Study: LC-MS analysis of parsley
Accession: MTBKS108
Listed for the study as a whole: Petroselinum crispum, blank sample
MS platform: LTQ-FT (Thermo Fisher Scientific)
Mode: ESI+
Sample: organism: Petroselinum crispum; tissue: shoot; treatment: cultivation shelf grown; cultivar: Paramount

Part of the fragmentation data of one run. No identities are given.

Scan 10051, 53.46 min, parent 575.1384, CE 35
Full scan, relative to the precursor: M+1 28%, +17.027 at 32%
strong (>30%): 395.2881 413.4290 556.2882 557.2483 565.6172
medium (5-30%): 216.2506 227.1757 241.2520 271.1342 272.0826 287.1356 308.3783 333.3865 360.1530 377.3545 380.9907 394.4360 411.2818 425.3631 427.3367 443.1395 448.3743 486.9809 492.9332 493.9449 508.7701 512.4803 521.4492 526.7939 528.7424 530.4433 531.3824 538.3541 539.4023 559.3854 566.2322

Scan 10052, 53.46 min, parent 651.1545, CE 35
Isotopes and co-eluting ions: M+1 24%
strong (>30%): 271.0564 519.1705
medium (5-30%): 272.0611 433.1288 520.2153 565.1452
weak (<5%): 403.2164 475.1577

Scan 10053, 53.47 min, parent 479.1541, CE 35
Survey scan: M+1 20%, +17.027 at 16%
strong (>30%): 231.1245 331.3582 347.0953 449.1867 461.2696
medium (5-30%): 174.9361 313.1920 326.3394 339.2402 357.1077 375.1230 419.3869 423.3370 432.2691 434.4126 435.3045 443.1242 448.1881 451.4018 460.2903
weak (<5%): 229.0729 247.0177 273.1074 289.1491 321.2812 327.1735 344.2043 349.1302 358.1480 389.0675 404.2370 417.1159 422.2390 425.2831 462.5270 469.9040

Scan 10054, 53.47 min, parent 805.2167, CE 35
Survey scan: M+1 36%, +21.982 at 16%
strong (>30%): 271.0815 519.2121
medium (5-30%): 433.1827 557.2181
weak (<5%): 475.2895 501.1929 719.1865 787.3439

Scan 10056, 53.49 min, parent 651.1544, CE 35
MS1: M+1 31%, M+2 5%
strong (>30%): 271.0975 519.1984
medium (5-30%): 433.2211
weak (<5%): 475.1965 565.1050

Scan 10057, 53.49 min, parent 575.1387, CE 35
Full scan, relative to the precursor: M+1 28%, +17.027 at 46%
strong (>30%): 556.2911 557.3311
medium (5-30%): 163.1408 271.0973 290.2793 296.7658 309.1279 321.2814 382.3297 393.3408 395.3362 400.3038 411.0674 413.3071 427.2114 432.4958 442.2574 444.4444 457.3614 470.7181 477.1846 486.4866 488.2410 500.1315 505.4925 513.4279 514.9434 519.7014 529.1148 530.3802 531.3465 537.4543 538.1021 545.7755 547.8588 565.7546

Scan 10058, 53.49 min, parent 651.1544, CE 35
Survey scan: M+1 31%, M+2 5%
strong (>30%): 271.0755 519.1906
medium (5-30%): 272.0648 520.2786 565.1379
weak (<5%): 403.1639 433.1274 475.2274

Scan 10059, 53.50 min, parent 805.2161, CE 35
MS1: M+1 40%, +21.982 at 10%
strong (>30%): 271.1105 519.1598
medium (5-30%): 433.0905 557.1685
weak (<5%): 475.2836 501.2587 719.1592 787.3408

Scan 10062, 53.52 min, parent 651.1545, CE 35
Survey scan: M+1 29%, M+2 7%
strong (>30%): 271.0731 519.1715
medium (5-30%): 565.0998
weak (<5%): 433.1160 475.1946

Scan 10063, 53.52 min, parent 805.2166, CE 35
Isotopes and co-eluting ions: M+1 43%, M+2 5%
strong (>30%): 271.0585 519.1457
medium (5-30%): 433.0925 557.3238
weak (<5%): 475.2203 539.3012 787.3094

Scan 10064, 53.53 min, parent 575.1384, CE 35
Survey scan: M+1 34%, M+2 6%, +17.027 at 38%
strong (>30%): 556.2597 557.3047
medium (5-30%): 271.0156 275.2164 287.1720 308.2011 327.2425 375.1541 395.3494 396.3182 397.1987 404.2143 407.3393 408.3231 411.0710 413.0010 451.1930 453.2243 459.3082 487.2324 501.8232 511.4096 512.4171 515.1580 516.1588 529.0469 529.8618 531.4485 543.4485 544.2869 547.2389 549.4722 554.6348 558.3297 562.9127 566.4153

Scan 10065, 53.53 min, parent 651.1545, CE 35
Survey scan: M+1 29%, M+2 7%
strong (>30%): 271.0843 519.1871
medium (5-30%): 272.1141 520.1559 565.1658
weak (<5%): 403.2088 433.0740 475.3370 633.2072

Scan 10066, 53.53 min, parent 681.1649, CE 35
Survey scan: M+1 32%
strong (>30%): 301.0868 549.2537
medium (5-30%): 286.1837 595.0598
weak (<5%): 463.1884 505.2168 662.4628

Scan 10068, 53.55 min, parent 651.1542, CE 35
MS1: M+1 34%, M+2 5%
strong (>30%): 271.0671 519.1628
medium (5-30%): 565.1211
weak (<5%): 433.1973 475.1573

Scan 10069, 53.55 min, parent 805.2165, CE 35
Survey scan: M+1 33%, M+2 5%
strong (>30%): 271.0250 519.1421
medium (5-30%): 433.1022 557.3153
weak (<5%): 475.2111 501.2130 539.1350 787.2554

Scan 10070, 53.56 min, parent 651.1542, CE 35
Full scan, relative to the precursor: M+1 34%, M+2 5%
strong (>30%): 271.0987 519.1605
medium (5-30%): 272.1296 520.1732 565.1486
weak (<5%): 403.1350 433.1765 475.1771

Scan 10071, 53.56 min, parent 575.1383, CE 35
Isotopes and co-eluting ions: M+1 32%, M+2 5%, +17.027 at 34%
strong (>30%): 271.1399 395.3943 556.4019 557.2899
medium (5-30%): 241.2230 254.9477 333.3843 353.8954 369.1597 373.0815 377.2563 394.4008 399.3478 406.4001 411.3505 413.1607 428.3071 441.2071 450.6647 462.4434 471.1166 488.1326 502.3343 515.0840 519.1794 528.3386 529.4639 530.4925 531.2695 533.6215 536.9256 538.9440 544.2133 547.3286 565.2773 565.9228

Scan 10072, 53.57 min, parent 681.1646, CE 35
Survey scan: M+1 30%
strong (>30%): 301.1733 549.1468
medium (5-30%): 286.0894 595.0471
weak (<5%): 258.1246 463.2223 505.1717 663.3270

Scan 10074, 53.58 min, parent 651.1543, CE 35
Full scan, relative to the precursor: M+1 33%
strong (>30%): 271.0707 519.1951
medium (5-30%): 433.0870 565.2263
weak (<5%): 475.2144

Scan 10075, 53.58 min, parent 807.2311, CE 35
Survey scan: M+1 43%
strong (>30%): 271.0892 519.1735
medium (5-30%): 272.0360 433.1125 520.1814 559.3956
weak (<5%): 475.2734 501.0291 521.1798 721.2043 789.2209

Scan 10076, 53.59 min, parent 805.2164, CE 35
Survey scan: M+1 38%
strong (>30%): 271.0815 519.2059
medium (5-30%): 433.1353 557.2630
weak (<5%): 719.1864 787.3957

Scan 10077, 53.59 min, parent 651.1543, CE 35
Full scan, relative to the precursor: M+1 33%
strong (>30%): 271.0673 519.1496
medium (5-30%): 272.1232 520.2448 565.2103
weak (<5%): 433.0837 475.1937

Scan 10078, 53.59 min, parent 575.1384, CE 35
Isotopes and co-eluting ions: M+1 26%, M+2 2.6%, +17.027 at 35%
strong (>30%): 271.1893 333.4069 395.2583 413.0554 531.1993 556.3066 557.2890
medium (5-30%): 163.0140 185.1888 224.9035 241.2863 259.1696 292.9600 327.3046 328.2354 339.3003 375.3541 381.1275 386.1033 390.7754 408.1201 411.3030 423.7118 427.0019 497.2958 503.1695 508.8577 512.0948 515.3314 526.5180 529.4145 530.3507 542.3443 547.3946 558.5001 566.2805

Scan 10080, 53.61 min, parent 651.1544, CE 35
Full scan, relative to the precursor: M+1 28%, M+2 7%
strong (>30%): 271.0761 519.1537
medium (5-30%): 433.1227 565.1763
weak (<5%): 403.3151 475.1832

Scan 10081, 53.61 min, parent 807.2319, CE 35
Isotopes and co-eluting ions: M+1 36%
strong (>30%): 271.0880 519.1541
medium (5-30%): 433.1297 520.2170 559.3796
weak (<5%): 272.1807 475.2455 501.1673 521.2327 789.3348

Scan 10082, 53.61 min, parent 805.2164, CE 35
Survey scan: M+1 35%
strong (>30%): 271.0524 519.1656
medium (5-30%): 433.0480 557.2361
weak (<5%): 475.2582 501.0640 787.2817

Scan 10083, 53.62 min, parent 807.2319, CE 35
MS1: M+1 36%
strong (>30%): 271.0695 519.1718
medium (5-30%): 272.1104 433.1094 520.1454 559.2581
weak (<5%): 475.2133 501.1777 721.2305 789.2065

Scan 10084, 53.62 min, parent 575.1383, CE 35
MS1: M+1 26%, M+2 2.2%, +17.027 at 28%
strong (>30%): 333.2601 395.3027 530.4919 531.2431 556.2359 557.3309
medium (5-30%): 258.2241 327.2446 339.3104 349.3558 382.4093 409.8467 410.9730 413.2274 427.4329 431.3203 439.1913 448.0335 454.6535 458.2211 459.1764 470.9973 488.5316 508.5512 512.2494 513.3177 515.3218 520.6916 528.4327 529.3394 536.1052 539.2282 542.7482 545.4247 548.7310 558.3322

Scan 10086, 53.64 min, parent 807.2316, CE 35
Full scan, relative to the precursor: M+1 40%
strong (>30%): 271.0864 519.1130
medium (5-30%): 433.1869 520.1315 559.2902
weak (<5%): 272.1510 475.2936 501.2269 789.3581

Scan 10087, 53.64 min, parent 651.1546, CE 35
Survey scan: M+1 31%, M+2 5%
strong (>30%): 271.0758 519.1747
medium (5-30%): 433.1814 565.1099
weak (<5%): 475.1993 501.1531

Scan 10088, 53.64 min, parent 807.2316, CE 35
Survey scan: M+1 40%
strong (>30%): 271.0934 519.1921
medium (5-30%): 272.0032 433.1558 520.1519 559.2629
weak (<5%): 475.1713 501.2094 721.1983 789.3167

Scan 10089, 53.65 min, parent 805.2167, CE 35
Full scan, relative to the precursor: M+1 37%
strong (>30%): 271.0740 519.1434
medium (5-30%): 433.1049 557.4366 629.4920
weak (<5%): 539.2659 655.0634 719.0053 787.2982

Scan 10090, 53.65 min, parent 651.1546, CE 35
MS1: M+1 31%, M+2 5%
strong (>30%): 271.1136 519.1199
medium (5-30%): 272.1001 520.1586 565.1249
weak (<5%): 433.0916 475.1976

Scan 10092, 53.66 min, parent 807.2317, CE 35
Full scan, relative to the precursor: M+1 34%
strong (>30%): 271.0713 519.1639
medium (5-30%): 433.1246 559.2503
weak (<5%): 475.1151 501.2006 520.2094 721.2318 789.2905

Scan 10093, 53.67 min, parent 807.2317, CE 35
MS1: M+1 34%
strong (>30%): 271.1039 519.1757
medium (5-30%): 272.1278 433.1622 520.1893 559.2919
weak (<5%): 475.1312 721.1490 789.2353

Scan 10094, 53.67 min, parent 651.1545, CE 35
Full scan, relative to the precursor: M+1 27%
strong (>30%): 271.0844 519.1510
medium (5-30%): 433.1920
weak (<5%): 403.1777 475.2039 565.0976

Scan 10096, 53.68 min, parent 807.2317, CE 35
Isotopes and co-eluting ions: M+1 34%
strong (>30%): 271.1020 272.0668 519.2094 520.1857
medium (5-30%): 433.1756 434.1497 521.1951 560.2656
weak (<5%): 273.1859 475.1843 476.2712 502.2516 559.4279 722.1927 790.2714

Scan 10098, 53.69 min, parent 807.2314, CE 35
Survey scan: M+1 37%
strong (>30%): 271.0863 519.1635
medium (5-30%): 433.1353 559.2220
weak (<5%): 475.1454 501.2447 721.1125 789.3248

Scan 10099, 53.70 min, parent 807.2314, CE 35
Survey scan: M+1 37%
strong (>30%): 271.0863 519.1629
medium (5-30%): 272.1793 433.1685 520.1600 559.2529
weak (<5%): 475.1516 501.2728 721.1505 789.2131

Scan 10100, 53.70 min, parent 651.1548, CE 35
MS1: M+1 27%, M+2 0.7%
strong (>30%): 271.1111 519.1811
weak (<5%): 403.0809 433.1453 475.2111 565.1847
